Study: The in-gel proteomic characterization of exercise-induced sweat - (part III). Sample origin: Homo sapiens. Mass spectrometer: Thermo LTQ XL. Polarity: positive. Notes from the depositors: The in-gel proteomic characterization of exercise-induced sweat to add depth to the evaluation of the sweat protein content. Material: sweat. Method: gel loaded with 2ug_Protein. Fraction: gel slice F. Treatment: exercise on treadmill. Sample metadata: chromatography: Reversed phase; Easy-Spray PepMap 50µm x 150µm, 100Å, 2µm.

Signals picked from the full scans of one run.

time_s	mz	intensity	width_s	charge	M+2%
2818	1395.470	1.5e4	57	-	-
2818	1155.897	1.4e4	74	-	-
2818	1509.787	1.0e4	49	-	-
2818	1411.094	1.0e4	49	-	-
2827	923.480	2.2e4	98	-	-
2827	892.205	2.0e4	25	-	-
2827	1114.586	1.6e4	73	-	-
2827	794.573	1.5e4	57	-	-
2827	931.645	1.4e4	82	-	-
2827	887.461	1.2e4	82	-	-
2827	758.414	1.1e4	74	-	-
2827	1001.747	9.7e3	41	-	-
2843	851.659	3.2e4	66	-	-
2843	1107.173	2.0e4	33	-	-
2843	1115.332	2.0e4	50	-	-
2851	1111.833	1.1e4	83	-	-
2851	1061.549	8.8e3	57	-	-
2859	577.125	7.2e3	58	-	-
2867	1047.148	3.9e4	58	-	-
2867	1004.042	1.8e4	82	-	-
2867	1004.292	1.6e4	41	-	-
2867	1109.373	1.2e4	66	-	-
2867	798.380	1.0e4	99	-	-
2867	795.843	9.5e3	58	-	-
2867	836.492	8.9e3	74	-	-
2867	914.877	8.2e3	58	-	-
2867	1122.088	7.7e3	90	-	-
2867	846.906	6.7e3	107	-	-
2876	976.944	2.3e4	33	-	-
2876	808.181	1.9e4	33	-	-
2876	976.693	1.9e4	58	-	-
2876	999.278	1.6e4	74	-	-
2876	919.979	1.3e4	74	1	-
2876	504.106	9.2e3	307	-	-
2876	844.647	7.5e3	124	-	-
2884	1365.844	2.3e4	49	2	-
2884	1126.193	2.1e4	33	-	-
2884	1126.525	1.8e4	74	-	-
2884	922.314	1.2e4	50	-	-
2884	1365.599	7.5e3	74	-	-
2892	1275.064	4.0e4	41	-	-
2892	1438.367	2.4e4	25	-	-
2892	658.237	2.3e4	66	-	-
2892	959.916	1.8e4	33	-	-
2892	1234.298	1.8e4	33	-	-
2892	1068.314	1.3e4	33	-	-
2892	1122.485	1.3e4	91	-	-
2892	1293.571	1.3e4	41	-	-
2892	1286.547	8.9e3	58	-	-
2892	512.196	7.0e3	149	-	-
2901	1275.312	3.8e4	33	-	-
2901	1274.313	2.6e4	33	-	-
2901	1275.564	2.4e4	33	-	-
2901	959.749	2.3e4	41	-	-
2901	1285.741	2.1e4	50	-	-
2901	1234.551	2.1e4	41	-	-
2901	1285.942	1.8e4	58	-	-
2901	1286.343	1.6e4	50	-	-
2901	1202.041	1.6e4	33	-	-
2901	1440.372	1.4e4	41	-	-
2901	1092.877	1.3e4	49	-	-
2901	928.985	1.2e4	49	-	-
2901	1159.900	1.2e4	74	-	-
2901	938.194	1.1e4	49	2	-
2901	1114.380	1.1e4	41	-	-
2901	431.084	1.0e4	652	-	-
2901	1155.693	1.0e4	57	-	-
2901	939.499	9.9e3	49	-	-
2901	1301.583	8.7e3	33	-	-
2901	891.979	5.9e3	74	2	-
2909	845.147	3.6e4	49	-	-
2909	1133.477	3.5e4	24	-	-
2909	1133.277	2.9e4	33	-	-
2909	1133.678	2.2e4	41	-	-
2909	1416.092	1.8e4	24	2	-
2909	1126.862	1.2e4	41	-	-
2909	1133.878	1.2e4	41	-	-
2909	1159.705	1.1e4	66	-	-
2909	1144.572	4.6e3	74	-	-
2917	1416.343	2.1e4	33	2	-
2925	1393.934	2.3e4	24	-	-
2925	1125.523	1.7e4	49	3	-
2925	1115.347	1.4e4	41	-	-
2925	1096.279	6.7e3	50	-	-
2933	1153.883	3.7e4	25	-	-
2933	1154.217	2.6e4	25	-	-
2933	922.144	8.8e3	74	-	-
2933	920.477	6.9e3	41	-	-
2942	947.489	6.4e3	75	-	-
2942	1047.750	6.2e3	92	-	-
2942	800.424	4.5e3	50	-	-
2958	799.623	9.7e3	209	-	-
2975	1023.809	6.0e4	26	-	-
2975	1024.143	4.0e4	26	-	-
2975	1366.595	1.3e4	43	-	-
2975	840.257	7.8e3	75	-	-
2975	871.179	7.0e3	118	-	-
2984	1146.591	2.2e4	26	1	-
2984	839.970	1.0e4	83	-	-
2984	839.827	6.8e3	60	-	-
2993	1386.085	2.3e4	34	-	-
2993	1385.834	1.8e4	34	2	-
2993	1386.586	1.1e4	58	-	-
2993	1109.269	8.3e3	42	-	-
2993	1417.345	8.0e3	75	-	-
3001	799.421	5.6e3	60	-	-
3010	926.150	4.8e4	24	3	-
3010	1311.639	3.5e3	92	-	-
3018	1148.552	1.9e4	49	-	-
3018	1542.279	6.0e3	84	-	-
3018	1698.802	5.4e3	41	-	-
3018	1544.101	5.1e3	66	-	-
3018	1118.977	3.8e3	84	-	-
3025	1693.006	8.1e3	41	-	-
3025	1541.736	6.6e3	100	-	-
3025	417.033	4.3e3	41	-	-
3034	1300.618	2.1e4	25	-	-
3034	430.087	1.2e4	652	-	-
3034	1543.187	8.1e3	32	-	-
3034	1696.813	7.3e3	49	-	-
3034	1540.101	5.8e3	49	-	-
3034	837.686	5.2e3	33	-	-
3042	1282.943	2.0e4	42	-	-
3042	1303.623	7.7e3	84	-	-
3042	999.527	5.6e3	109	-	-
3042	1209.648	5.4e3	59	-	-
3042	1117.978	3.6e3	49	-	-
3050	1108.857	4.1e4	58	3	-
3050	1063.535	2.9e4	26	-	-
3050	1282.541	2.0e4	43	-	-
3050	1282.743	1.9e4	42	-	-
3050	1283.144	1.5e4	51	-	-
3050	1412.007	8.5e3	117	-	-
3050	1209.579	6.0e3	59	-	-
3050	1410.678	5.8e3	67	-	-
3050	1283.345	5.4e3	59	-	-
3059	1190.947	3.6e4	34	-	-
3067	660.365	3.4e4	26	-	-
3067	1296.255	1.3e4	43	-	-
3067	1296.586	1.0e4	43	-	-
3067	1413.424	8.5e3	67	-	-
3067	1539.557	7.0e3	75	-	-
3076	1692.806	1.3e4	67	-	-
3076	921.485	1.2e4	51	-	-
3076	1541.551	8.5e3	149	-	-
3076	1540.285	8.0e3	75	-	-
3076	1540.007	5.0e3	254	-	-
3085	371.101	2.0e4	779	1	-
3085	1120.859	1.3e4	75	-	-
3093	1303.391	1.1e4	108	-	-
3093	1691.013	8.2e3	76	-	-
3101	1286.793	3.8e4	24	-	-
3101	1323.057	2.9e4	32	-	-
3101	1286.543	2.7e4	32	-	-
3101	1763.739	2.0e4	24	-	-
3101	1323.558	2.0e4	32	-	-
3101	1764.406	1.4e4	32	-	-
3101	1287.295	1.4e4	32	-	-
3101	1723.043	1.2e4	32	-	-
3101	512.196	1.1e4	49	-	-
3101	1327.315	9.1e3	32	-	-
3101	1691.196	8.9e3	122	-	-
3101	1544.195	5.5e3	66	-	-
3101	1304.854	4.6e3	124	-	-
3109	1120.525	2.0e4	41	-	-
3109	1322.808	1.7e4	49	2	-
3109	1369.322	1.2e4	41	-	-
3109	1322.557	8.9e3	49	-	-
3109	1384.305	6.7e3	41	-	-
3109	1302.541	6.5e3	57	-	-
3109	1695.309	6.5e3	146	-	-
3109	1544.649	6.2e3	57	-	-
3109	528.191	5.2e3	73	-	-
3109	999.277	4.8e3	57	-	-
3117	931.489	7.1e4	24	2	-
3117	1195.259	5.7e4	24	-	-
3117	1195.008	5.2e4	24	1	-
3117	366.139	4.7e4	65	1	-
3117	1592.676	2.6e4	24	3	-
3117	1600.338	2.2e4	24	3	-
3117	1194.758	2.2e4	41	-	-
3117	1598.684	1.8e4	49	-	-
3117	1607.663	1.3e4	24	-	-
3117	1319.056	1.1e4	24	-	-
3117	1716.056	9.0e3	41	-	-
3117	1608.333	8.9e3	41	-	-
3117	819.286	7.7e3	41	-	-
3117	1690.110	7.6e3	92	-	-
3117	1201.005	7.3e3	57	-	-
3117	1421.601	4.3e3	49	-	-
3117	1698.716	3.5e3	83	-	-
3125	1586.675	7.1e3	41	-	-
3125	1693.820	6.2e3	66	-	-
3133	1382.086	1.5e4	41	2	-
3133	1381.835	1.2e4	49	2	-
3142	1318.307	1.3e4	49	2	-
3142	1282.041	1.2e4	49	-	-
3142	1694.110	9.5e3	65	-	-
3142	1539.003	8.6e3	81	-	-
3150	1694.027	8.0e3	81	-	-
